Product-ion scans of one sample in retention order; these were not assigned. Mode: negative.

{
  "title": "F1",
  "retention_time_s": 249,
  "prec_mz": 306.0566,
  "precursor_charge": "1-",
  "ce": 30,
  "productMz": [61.9866,128.0334,143.0440,144.9440],
  "ab": [100,4,6,3]
}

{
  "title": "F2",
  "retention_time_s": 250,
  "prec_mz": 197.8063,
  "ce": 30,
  "productMz": [103.9183,141.9106,160.8403,162.8373,197.8063],
  "ab": [4,2,32,89,100]
}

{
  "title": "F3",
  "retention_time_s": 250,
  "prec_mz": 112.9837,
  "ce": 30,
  "productMz": [68.9939,69.0328,71.0118,84.9888,85.0277,112.9838],
  "ab": [100,15,3,3,15,3]
}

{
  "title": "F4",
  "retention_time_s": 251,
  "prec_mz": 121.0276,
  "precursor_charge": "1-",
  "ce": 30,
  "productMz": [61.9866,66.0330,93.0326,94.0280,108.0197,121.0276],
  "ab": [2,1,1,19,1,100]
}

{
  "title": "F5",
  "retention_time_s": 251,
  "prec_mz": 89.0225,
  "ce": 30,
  "productMz": [60.9913,71.0119,87.0069,89.0225],
  "ab": [25,4,2,100]
}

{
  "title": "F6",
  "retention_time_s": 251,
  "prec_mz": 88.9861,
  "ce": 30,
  "productMz": [59.0119,60.9913,71.0118,71.9592,87.0070,88.9861],
  "ab": [4,100,12,2,9,50]
}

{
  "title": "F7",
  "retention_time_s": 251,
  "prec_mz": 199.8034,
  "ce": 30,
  "productMz": [82.0280,88.9862,103.9184,110.0229,110.9681,124.8892,143.9080,162.8373,164.8343,199.8034],
  "ab": [2,2,4,7,4,1,1,59,54,100]
}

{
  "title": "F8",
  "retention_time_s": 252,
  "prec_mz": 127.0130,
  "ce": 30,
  "productMz": [82.0279,83.0480,83.9124,84.0437,127.0130],
  "ab": [28,7,5,11,100]
}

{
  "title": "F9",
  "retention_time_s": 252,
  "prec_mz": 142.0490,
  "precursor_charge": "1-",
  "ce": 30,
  "productMz": [75.0067,99.0431,142.0489],
  "ab": [7,22,100]
}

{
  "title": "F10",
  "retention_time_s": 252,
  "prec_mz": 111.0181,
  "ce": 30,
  "productMz": [67.0169,68.0122,70.0278,84.0435,111.0181],
  "ab": [1,1,1,1,100]
}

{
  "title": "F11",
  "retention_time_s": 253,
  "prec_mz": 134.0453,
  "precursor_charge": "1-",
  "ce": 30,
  "productMz": [92.0235,107.0344,134.0453],
  "ab": [20,18,100]
}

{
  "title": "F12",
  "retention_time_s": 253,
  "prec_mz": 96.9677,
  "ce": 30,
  "productMz": [78.9572,96.9678],
  "ab": [100,19]
}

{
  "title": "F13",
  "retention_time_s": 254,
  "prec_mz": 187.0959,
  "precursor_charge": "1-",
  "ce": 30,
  "productMz": [59.0121,61.9866,78.9570,97.0639,99.9238,115.9186,116.9264,122.8917,125.0953,125.8713,126.0987,141.8662,143.8815,143.8967,144.1008,157.8610,159.8770,169.0853,187.0958],
  "ab": [8,11,5,6,12,5,5,2,100,25,7,62,4,4,5,19,37,5,80]
}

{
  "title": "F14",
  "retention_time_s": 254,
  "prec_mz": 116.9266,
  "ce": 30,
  "productMz": [59.0120,71.0482,72.0073,73.0277,74.0229,74.0310,99.0069,99.9239,100.9240,116.9267],
  "ab": [4,2,5,60,8,3,6,13,2,100]
}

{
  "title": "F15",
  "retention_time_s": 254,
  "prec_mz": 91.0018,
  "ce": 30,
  "productMz": [60.9911,62.9957,65.0127,71.0326],
  "ab": [79,78,100,61]
}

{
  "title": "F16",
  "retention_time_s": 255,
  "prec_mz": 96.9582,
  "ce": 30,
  "productMz": [78.9572,96.9582],
  "ab": [100,32]
}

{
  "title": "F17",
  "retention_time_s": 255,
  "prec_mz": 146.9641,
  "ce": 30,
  "productMz": [58.9572,59.0120,61.9866,87.9235,89.0223,102.9469],
  "ab": [2,3,100,3,2,11]
}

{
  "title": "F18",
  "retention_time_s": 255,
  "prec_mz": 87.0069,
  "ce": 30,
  "productMz": [51.8284,54.6791,59.0120,64.2492,68.8591,68.8628,87.0069],
  "ab": [2,2,3,1,5,3,100]
}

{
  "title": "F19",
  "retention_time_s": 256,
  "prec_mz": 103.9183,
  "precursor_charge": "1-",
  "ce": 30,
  "productMz": [56.9475,59.0120,72.0072,72.9913,74.0228,75.0069,103.9183],
  "ab": [1,8,3,21,3,20,100]
}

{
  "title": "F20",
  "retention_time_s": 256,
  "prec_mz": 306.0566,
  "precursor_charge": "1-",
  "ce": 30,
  "productMz": [61.9866,74.0229,128.0332,143.0441,144.9437,153.0657,160.0059,162.8382,177.0320,187.0777,194.0674,210.0870,216.9301,254.0767,272.0871],
  "ab": [100,4,12,24,12,2,8,3,2,2,2,3,3,4,9]
}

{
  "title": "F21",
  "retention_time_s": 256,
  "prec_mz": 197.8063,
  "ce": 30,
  "productMz": [103.9183,122.8923,141.9105,160.8403,162.8373,197.8064],
  "ab": [5,2,3,34,89,100]
}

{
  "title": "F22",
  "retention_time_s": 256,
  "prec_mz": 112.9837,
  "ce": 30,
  "productMz": [57.0326,68.9939,69.0328,71.0119,85.0278,112.9835],
  "ab": [3,100,26,3,15,7]
}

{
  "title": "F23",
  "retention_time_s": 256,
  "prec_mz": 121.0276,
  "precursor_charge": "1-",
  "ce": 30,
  "productMz": [61.9866,93.0326,94.0279,108.0198,121.0276],
  "ab": [2,1,17,1,100]
}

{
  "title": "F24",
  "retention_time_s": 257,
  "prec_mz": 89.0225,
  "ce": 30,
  "productMz": [59.0120,60.9913,71.0119,87.0071,89.0226],
  "ab": [1,29,3,1,100]
}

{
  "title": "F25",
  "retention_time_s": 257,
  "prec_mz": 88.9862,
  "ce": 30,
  "productMz": [59.0120,60.9914,71.0120,84.0931,87.0069,88.9862],
  "ab": [3,100,12,3,4,56]
}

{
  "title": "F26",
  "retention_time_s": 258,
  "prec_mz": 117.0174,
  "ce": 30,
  "productMz": [59.0121,71.0484,72.0072,73.0277,74.0229,74.0311,99.0068,99.9240,100.9242,117.0174],
  "ab": [5,3,6,100,13,3,10,20,3,22]
}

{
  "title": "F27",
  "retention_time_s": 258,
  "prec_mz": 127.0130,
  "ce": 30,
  "productMz": [82.0279,83.0117,84.0436,86.0227,122.9970,127.0130],
  "ab": [18,5,7,6,4,100]
}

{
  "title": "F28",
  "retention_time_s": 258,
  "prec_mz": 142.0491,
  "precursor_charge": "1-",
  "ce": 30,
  "productMz": [71.0335,75.0069,85.0275,87.0068,99.0434,114.0541,142.0492],
  "ab": [5,5,6,5,7,5,100]
}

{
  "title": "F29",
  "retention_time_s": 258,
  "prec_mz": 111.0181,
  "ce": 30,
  "productMz": [67.0170,67.0283,68.0236,78.9573,83.0118,84.0436,111.0181],
  "ab": [1,1,1,1,1,1,100]
}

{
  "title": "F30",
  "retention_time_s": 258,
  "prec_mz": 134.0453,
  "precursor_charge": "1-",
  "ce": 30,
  "productMz": [92.0236,107.0344,134.0453],
  "ab": [18,17,100]
}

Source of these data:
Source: Homo sapiens
Study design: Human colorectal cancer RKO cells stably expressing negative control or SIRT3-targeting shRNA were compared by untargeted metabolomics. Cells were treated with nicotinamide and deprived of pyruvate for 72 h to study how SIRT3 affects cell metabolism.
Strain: RKO
Treatment: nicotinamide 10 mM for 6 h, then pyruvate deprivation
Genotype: wild type (negative control shRNA)
Method: negative mode, HSS T3 reversed phase
Time: 72 h pyruvate deprivation
Material: colorectal cancer cells
Study: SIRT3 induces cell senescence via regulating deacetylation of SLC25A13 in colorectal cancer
